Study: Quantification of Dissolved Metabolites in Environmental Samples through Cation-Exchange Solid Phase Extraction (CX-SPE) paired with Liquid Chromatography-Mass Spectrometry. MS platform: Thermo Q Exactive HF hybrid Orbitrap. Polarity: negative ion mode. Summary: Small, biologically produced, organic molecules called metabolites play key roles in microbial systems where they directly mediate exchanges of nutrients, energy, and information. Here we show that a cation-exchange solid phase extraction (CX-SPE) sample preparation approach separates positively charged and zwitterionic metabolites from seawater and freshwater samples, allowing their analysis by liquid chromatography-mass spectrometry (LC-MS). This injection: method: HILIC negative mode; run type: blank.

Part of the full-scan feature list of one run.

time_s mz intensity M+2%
1165 101.060 2.7e5 -
1165 61.027 7.7e4 -
1166 112.003 4.5e4 -
1168 212.019 6.9e4 -
1169 61.017 8.2e4 -
1170 114.935 6.5e4 -
1170 225.004 5.4e4 -
1171 125.899 4.4e4 -
1172 61.001 2.2e5 -
1174 114.935 6.8e4 -
1176 310.879 7.3e4 -
1177 139.062 5.0e4 -
1178 124.051 3.2e5 -
1178 198.079 1.8e5 -
1178 61.998 5.4e4 -
1178 156.996 4.8e4 -
1179 61.116 1.5e5 -
1179 227.105 6.9e4 -
1179 192.089 5.0e4 -
1180 61.027 5.7e4 -
1182 84.027 7.6e4 -
1183 158.055 4.2e4 -
1184 204.989 3.2e5 -
1184 194.940 5.4e4 -
1184 210.932 4.1e4 -
1185 238.109 5.9e4 -
1185 228.070 5.3e4 -
1186 61.027 6.7e4 -
1186 125.899 5.9e4 -
1187 61.036 6.3e4 -
1189 122.071 5.4e4 -
1190 99.055 7.6e4 -
1190 108.032 4.2e4 -
1192 244.906 9.2e4 -
1192 212.131 6.6e4 -
1193 61.996 2.7e5 -
1193 155.946 5.2e4 -
1193 231.089 4.7e4 -
1193 96.044 4.1e4 -
1195 114.935 7.8e4 -
1196 230.105 7.5e4 -
1197 172.071 4.1e4 -
1198 188.094 4.8e4 -
1199 114.935 6.9e4 -
1203 212.134 5.1e4 -
1206 161.083 1.1e5 -
1206 114.935 7.2e4 -
1206 164.057 4.4e4 -
1207 416.843 5.5e4 -
1211 188.939 3.1e5 -
1212 114.935 7.1e4 -
1213 61.027 5.1e4 -
1213 61.004 4.6e4 -
1214 330.872 9.8e4 -
1214 142.040 8.8e4 -
1214 169.052 8.1e4 -
1214 239.106 6.7e4 -
1214 132.039 5.8e4 -
1214 246.100 5.8e4 -
1214 131.043 5.8e4 -
1214 158.055 5.4e4 -
1214 131.061 4.9e4 -
1214 227.105 4.8e4 -
1214 218.105 4.7e4 -
1215 223.074 4.4e4 -
1217 61.001 3.0e5 -
1217 114.935 8.0e4 -
1217 211.074 6.1e4 -
1217 347.887 5.1e4 -
1218 96.976 3.5e5 -
1218 61.017 9.0e4 -
1218 119.035 5.5e4 -
1221 208.935 8.0e4 -
1222 365.870 4.5e4 -
1224 149.046 3.6e5 -
1224 111.055 3.1e5 -
1224 138.067 3.1e5 -
1224 187.062 2.9e5 -
1224 177.078 2.8e5 -
1224 161.046 2.7e5 -
1224 116.024 2.5e5 -
1224 172.062 2.3e5 -
1224 113.035 2.2e5 -
1224 94.004 2.0e5 -
1224 61.116 1.9e5 -
1224 134.072 1.6e5 -
1224 184.063 1.5e5 -
1224 117.020 1.3e5 -
1224 151.062 1.2e5 -
1224 133.059 1.1e5 -
1224 115.029 9.4e4 -
1224 135.019 9.4e4 -
1224 95.060 7.7e4 -
1224 153.030 7.4e4 -
1224 137.071 5.7e4 -
1224 146.046 5.2e4 -
1224 253.085 5.1e4 -
1224 118.004 5.1e4 -
1224 152.082 5.0e4 -
1224 201.089 4.7e4 -
1224 187.073 4.6e4 -
1224 136.015 4.5e4 -
1224 167.046 4.4e4 -
1224 103.029 4.1e4 -
1225 146.072 1.9e5 -
1225 146.055 1.1e5 -
1225 185.046 6.5e4 -
1225 192.078 6.2e4 -
1225 223.074 4.3e4 -
1225 162.067 3.5e5 -
1225 173.083 1.8e5 -
1225 210.079 1.4e5 -
1225 159.031 1.0e5 -
1225 135.067 1.0e5 -
1225 174.078 9.9e4 -
1225 162.078 9.8e4 -
1225 174.954 7.9e4 -
1225 97.003 7.7e4 -
1225 212.132 6.7e4 -
1225 218.068 6.7e4 -
1225 212.017 6.5e4 -
1225 170.047 6.3e4 -
1225 220.084 6.3e4 -
1225 112.051 5.2e4 -
1225 112.014 5.0e4 -
1225 257.116 4.3e4 -
1226 96.056 1.6e5 -
1226 228.089 1.2e5 -
1226 240.089 5.2e4 -
1227 61.998 6.8e4 -
1228 113.023 4.4e4 -
1229 227.093 5.8e4 -
1230 112.003 5.0e4 -
1230 222.915 4.5e4 -
1231 129.045 4.1e4 -
1234 199.074 5.6e4 -
1235 108.056 1.3e5 -
1235 137.046 8.5e4 -
1235 117.019 8.3e4 -
1235 160.070 4.3e4 -
1237 294.904 3.1e5 -
1237 334.897 2.5e5 -
1237 146.965 8.5e4 -
1237 440.861 8.2e4 -
1238 268.925 1.3e5 -
1238 227.094 5.8e4 -
1238 234.100 5.1e4 -
1239 246.898 4.6e4 -
1240 139.006 8.1e4 -
1240 212.019 6.9e4 -
1240 157.086 4.4e4 -
1241 61.017 1.0e5 -
1241 61.027 6.4e4 -
1243 370.864 7.6e4 -
1247 114.935 7.9e4 -
1248 350.871 6.3e4 -
1248 206.068 4.1e4 -
1249 173.047 2.3e5 -
1249 202.073 2.2e5 -
1249 225.090 1.1e5 -
1249 158.072 7.7e4 -
1249 207.089 7.6e4 -
1249 117.045 7.3e4 -
1249 148.062 6.7e4 -
1249 176.057 6.6e4 -
1249 155.036 6.4e4 -
1249 230.069 5.6e4 -
1249 92.013 4.9e4 -
1249 178.934 4.7e4 -
1249 170.047 4.6e4 -
1249 271.096 4.2e4 -
1249 103.029 4.1e4 -
1250 185.083 1.1e5 -
1250 156.056 9.2e4 -
1250 172.051 8.1e4 -
1250 232.084 7.5e4 -
1250 215.094 5.7e4 -
1250 182.047 5.0e4 -
1251 110.071 4.6e4 -
1251 476.829 4.6e4 -
1253 153.066 6.0e4 -
1255 96.976 3.0e5 -
1258 90.970 1.8e5 -
1258 61.027 4.9e4 -
1259 61.017 7.4e4 -
1261 125.899 7.1e4 -
1262 143.036 7.6e4 -
1262 116.959 7.2e4 -
1262 147.056 6.2e4 -
1262 221.068 4.3e4 -
1263 117.020 9.9e4 -
1265 242.176 4.3e4 -
1266 400.869 2.0e5 -
1266 201.078 1.6e5 -
1266 200.058 1.1e5 -
1266 158.035 8.8e4 -
1266 123.038 6.4e4 -
1266 182.047 4.8e4 -
1266 258.100 4.3e4 -
1267 114.935 8.3e4 -
1267 64.000 6.5e4 -
1267 227.086 5.2e4 -
1267 367.883 4.6e4 -
1267 98.966 4.4e4 -
1268 93.045 6.0e4 -
1269 214.081 2.6e5 -
1269 134.864 5.9e4 -
1269 93.020 5.5e4 -
1269 109.003 4.3e4 -
1270 61.996 3.4e5 -
1270 96.969 1.6e5 -
1270 61.027 6.7e4 -
1270 212.132 6.4e4 -
1271 61.001 3.3e5 -
1272 137.940 2.2e5 -
1272 165.041 7.9e4 -
1272 61.005 5.2e4 -
1272 171.102 4.8e4 -
1273 101.060 2.5e5 -
1273 212.019 7.5e4 -
1273 96.987 5.0e4 -
1274 92.050 1.6e5 -
1274 172.970 4.5e4 -
1274 167.046 4.4e4 -
1275 127.050 1.6e5 -
1275 84.019 1.4e5 -
1275 365.869 4.4e4 -
1276 158.047 9.8e4 -
1276 218.105 4.6e4 -
1276 124.040 4.5e4 -
1276 246.100 4.2e4 -
1277 232.925 8.4e4 -
1277 186.067 4.5e4 -
1280 212.015 4.3e4 -
1281 139.937 4.3e4 -
1282 94.992 1.9e5 -
1282 144.975 1.7e5 -
1282 112.039 8.7e4 -
1282 204.913 7.4e4 -
1282 156.943 5.8e4 -
1282 164.057 4.7e4 -
1283 61.001 3.1e5 -
1283 139.051 1.8e5 -
1283 114.935 1.0e5 -
1283 117.020 1.0e5 -
1283 61.998 8.2e4 -
1283 347.887 6.4e4 -
1283 157.011 5.9e4 -
1283 476.828 5.3e4 -
1283 157.086 4.8e4 -
1283 84.044 4.2e4 -
1284 96.976 2.9e5 -
1284 116.934 5.4e4 -
1284 135.039 4.8e4 -
1284 93.028 4.2e4 -
1285 109.941 8.2e4 -
1285 108.044 5.2e4 -
1285 227.105 4.3e4 -
1286 101.023 1.5e5 -
1286 82.960 4.1e4 -
1287 112.985 1.1e5 -
1287 61.017 1.1e5 -
1287 139.062 4.1e4 -
1288 147.067 3.5e5 -
1288 189.078 3.3e5 -
1288 186.078 3.1e5 -
1288 160.051 2.5e5 -
1288 144.056 2.4e5 -
1288 133.040 2.2e5 -
1288 166.062 2.1e5 -
1288 146.035 2.0e5 -
1288 166.957 1.9e5 -
1288 123.019 1.7e5 -
1288 216.089 1.7e5 -
1288 135.056 1.6e5 -
1288 61.116 1.6e5 -
1288 174.067 1.5e5 -
1288 193.073 1.5e5 -
1288 178.062 1.3e5 -
1288 188.057 1.3e5 -
1288 191.057 1.3e5 -
1288 176.046 1.2e5 -
1288 179.057 1.2e5 -
1288 203.094 1.1e5 -
1288 154.062 1.0e5 -
1288 164.082 1.0e5 -
1288 191.094 1.0e5 -
1288 165.078 9.9e4 -
1288 180.078 8.8e4 -
1288 229.084 8.8e4 -
1288 219.089 8.8e4 -
1288 199.062 8.7e4 -
1288 200.094 8.7e4 -
1288 117.020 8.5e4 -
1288 196.063 8.4e4 -
1288 203.057 8.1e4 -
1288 176.083 7.9e4 -
1288 168.077 7.5e4 -
1288 226.074 7.4e4 -
1288 92.032 7.1e4 -
1288 241.085 6.8e4 -
1288 190.062 6.5e4 -
1288 242.105 6.3e4 -
1288 181.073 5.9e4 -
1288 244.084 5.8e4 -
1288 125.071 5.3e4 -
1288 246.100 4.7e4 -
1288 215.068 4.7e4 -
1288 206.068 4.6e4 -
1288 137.071 4.2e4 -
1288 188.083 4.2e4 -
1289 205.073 1.1e5 -
1289 436.836 8.3e4 -
1289 132.867 7.3e4 -
1289 141.066 6.9e4 -
1289 182.047 4.7e4 -
1290 92.050 1.3e5 -
1290 506.833 5.5e4 -
1290 111.008 4.9e4 -
1293 123.019 1.3e5 -
